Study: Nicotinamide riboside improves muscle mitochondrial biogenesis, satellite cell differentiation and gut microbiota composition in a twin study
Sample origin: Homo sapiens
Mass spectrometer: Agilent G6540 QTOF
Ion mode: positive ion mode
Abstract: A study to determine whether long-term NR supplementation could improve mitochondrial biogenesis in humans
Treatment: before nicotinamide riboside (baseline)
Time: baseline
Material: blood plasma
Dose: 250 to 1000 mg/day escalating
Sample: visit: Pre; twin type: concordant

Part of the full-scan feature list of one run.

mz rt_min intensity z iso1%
534.311 1.76 6.0e2 - -
422.348 1.76 5.9e2 - -
350.293 1.76 4.3e2 - -
408.331 1.76 3.7e2 - -
283.139 1.77 8.2e2 - -
239.150 1.77 7.2e2 - -
524.275 1.77 5.8e2 - -
372.273 1.77 4.5e2 - -
224.129 1.77 4.2e2 - -
276.196 1.78 1.3e3 - -
129.102 1.78 1.2e3 - -
272.232 1.78 4.7e2 - -
322.287 1.79 1.0e3 - -
440.385 1.79 5.6e2 - -
265.083 1.79 4.2e2 - -
300.205 1.79 3.9e2 - -
222.112 1.79 3.7e2 - -
333.299 1.80 7.8e2 - -
460.280 1.80 5.8e2 - -
237.232 1.80 5.6e2 - -
299.140 1.80 5.2e2 - -
732.547 1.80 5.0e2 - -
155.117 1.80 4.5e2 - -
484.406 1.80 3.9e2 - -
212.144 1.81 1.4e3 - -
482.324 1.81 1.4e3 1 30
266.113 1.81 7.1e2 - -
645.498 1.81 5.1e2 - -
199.179 1.81 4.2e2 - -
170.129 1.81 4.1e2 - -
200.164 1.82 4.7e2 - -
233.160 1.82 3.8e2 - -
245.194 1.82 3.7e2 - -
406.202 1.82 3.7e2 - -
339.345 1.83 1.7e3 - -
134.117 1.83 1.3e3 - -
279.170 1.83 6.3e2 - -
710.207 1.83 5.5e2 - -
585.477 1.83 5.2e2 - -
173.127 1.83 4.6e2 - -
385.353 1.83 4.3e2 - -
244.264 1.83 4.0e2 - -
141.102 1.83 3.9e2 - -
540.447 1.84 1.7e3 - -
226.082 1.84 9.1e2 - -
145.985 1.84 6.6e2 - -
428.382 1.84 4.9e2 - -
157.170 1.84 4.6e2 - -
808.583 1.84 3.7e2 - -
422.347 1.85 6.9e2 - -
746.560 1.85 3.7e2 - -
612.323 1.85 3.6e2 - -
172.097 1.86 3.9e2 - -
227.174 1.87 1.3e3 - -
541.452 1.87 7.9e2 - -
391.282 1.87 6.6e2 - -
193.143 1.87 6.3e2 - -
280.239 1.87 4.0e2 - -
665.456 1.87 3.9e2 - -
500.274 1.88 1.3e3 1 37
260.070 1.88 9.8e2 - -
784.584 1.88 6.2e2 - -
429.339 1.88 4.7e2 - -
251.184 1.88 4.6e2 - -
157.132 1.89 1.0e3 - -
265.117 1.89 8.1e2 - -
538.349 1.89 6.9e2 - -
243.134 1.90 1.6e3 - -
664.457 1.90 1.3e3 - -
199.083 1.90 8.0e2 - -
316.321 1.90 6.0e2 - -
181.071 1.90 4.6e2 - -
288.228 1.90 4.4e2 - -
196.146 1.90 3.8e2 - -
410.347 1.90 3.7e2 - -
143.154 1.91 1.0e3 - -
214.182 1.91 5.2e2 - -
133.075 1.91 4.9e2 - -
299.139 1.92 9.1e2 - -
168.123 1.92 8.0e2 - -
476.276 1.92 7.2e2 - -
174.125 1.92 4.9e2 - -
210.160 1.92 4.7e2 - -
385.352 1.92 4.4e2 - -
626.301 1.93 1.5e3 - -
244.191 1.93 1.2e3 - -
199.130 1.93 9.2e2 - -
257.223 1.93 7.4e2 - -
210.165 1.93 5.7e2 - -
530.320 1.93 4.6e2 - -
192.106 1.94 1.1e3 - -
243.205 1.94 7.4e2 - -
708.498 1.94 5.6e2 - -
688.518 1.94 4.5e2 - -
536.337 1.94 4.2e2 - -
181.168 1.94 4.1e2 - -
312.159 1.95 5.8e2 - -
239.146 1.95 5.8e2 - -
365.344 1.95 4.2e2 - -
313.155 1.96 9.6e2 - -
285.298 1.96 9.3e2 - -
226.179 1.96 8.1e2 - -
508.338 1.96 5.0e2 - -
111.091 1.96 4.5e2 - -
354.338 1.96 4.4e2 - -
564.249 1.97 1.0e3 - -
570.256 1.97 8.1e2 - -
206.119 1.97 4.8e2 - -
208.137 1.97 3.9e2 - -
1051.579 1.98 7.8e2 1 68
391.287 1.98 7.7e2 - -
169.132 1.98 5.1e2 - -
115.086 1.98 4.8e2 - -
252.205 1.98 3.9e2 - -
229.195 1.99 6.4e2 - -
381.341 1.99 6.3e2 - -
242.220 1.99 4.7e2 - -
301.120 1.99 4.6e2 - -
382.375 1.99 4.5e2 - -
372.275 1.99 4.2e2 - -
1027.580 2.01 8.1e2 1 63
232.155 2.01 5.5e2 - -
546.252 2.01 4.7e2 - -
1003.577 2.01 4.6e2 - -
290.284 2.01 4.5e2 - -
440.383 2.01 4.2e2 - -
535.319 2.02 6.7e2 - -
540.248 2.02 6.2e2 - -
290.104 2.02 4.9e2 - -
222.113 2.02 4.4e2 - -
266.225 2.03 4.1e2 - -
213.195 2.03 4.0e2 - -
515.414 2.03 3.7e2 - -
172.099 2.04 5.0e2 - -
162.126 2.04 4.9e2 - -
534.317 2.05 1.6e3 - -
557.445 2.05 6.6e2 - -
983.611 2.05 4.9e2 - -
334.138 2.05 3.7e2 - -
312.327 2.06 9.7e2 - -
672.289 2.06 5.4e2 - -
312.155 2.06 5.0e2 - -
601.262 2.06 4.8e2 - -
615.484 2.07 4.7e2 - -
237.234 2.07 4.0e2 - -
242.223 2.08 6.7e2 - -
157.170 2.08 5.4e2 - -
347.314 2.08 5.3e2 - -
180.102 2.08 5.0e2 - -
981.589 2.08 3.9e2 - -
148.041 2.08 3.8e2 - -
301.139 2.09 8.9e2 - -
134.117 2.09 5.7e2 - -
386.125 2.09 4.6e2 - -
551.211 2.10 9.5e2 1 57
248.094 2.10 8.7e2 - -
378.326 2.10 7.3e2 - -
518.265 2.10 6.8e2 - -
428.381 2.10 5.9e2 - -
498.397 2.10 3.6e2 - -
130.050 2.11 1.7e3 - -
310.168 2.11 1.1e3 - -
266.223 2.11 8.4e2 - -
251.183 2.11 4.5e2 - -
378.175 2.11 4.4e2 - -
123.055 2.11 4.3e2 - -
528.438 2.11 3.7e2 - -
126.067 2.12 9.5e2 - -
133.077 2.12 6.7e2 - -
746.561 2.12 4.0e2 - -
518.324 2.12 3.9e2 - -
656.310 2.14 5.6e2 - -
385.351 2.14 4.4e2 - -
213.149 2.14 4.4e2 - -
181.169 2.14 4.3e2 - -
336.313 2.15 7.9e2 - -
675.676 2.15 4.6e2 - -
468.308 2.15 4.6e2 - -
462.319 2.15 3.9e2 - -
955.579 2.16 1.4e3 1 53
522.257 2.16 1.2e3 - -
516.249 2.16 9.8e2 - -
166.073 2.16 7.6e2 - -
333.146 2.16 6.9e2 - -
243.208 2.16 5.3e2 - -
454.375 2.16 5.3e2 - -
337.270 2.16 4.5e2 - -
357.689 2.17 9.1e2 - -
977.561 2.17 7.3e2 1 72
577.208 2.17 3.6e2 - -
440.377 2.18 4.9e2 - -
697.340 2.19 1.5e3 1 43
181.134 2.19 7.4e2 - -
316.321 2.19 6.8e2 - -
156.113 2.19 5.9e2 - -
280.239 2.19 5.1e2 - -
206.190 2.19 3.8e2 - -
245.187 2.20 1.5e3 - -
384.347 2.20 1.4e3 - -
931.572 2.20 5.9e2 - -
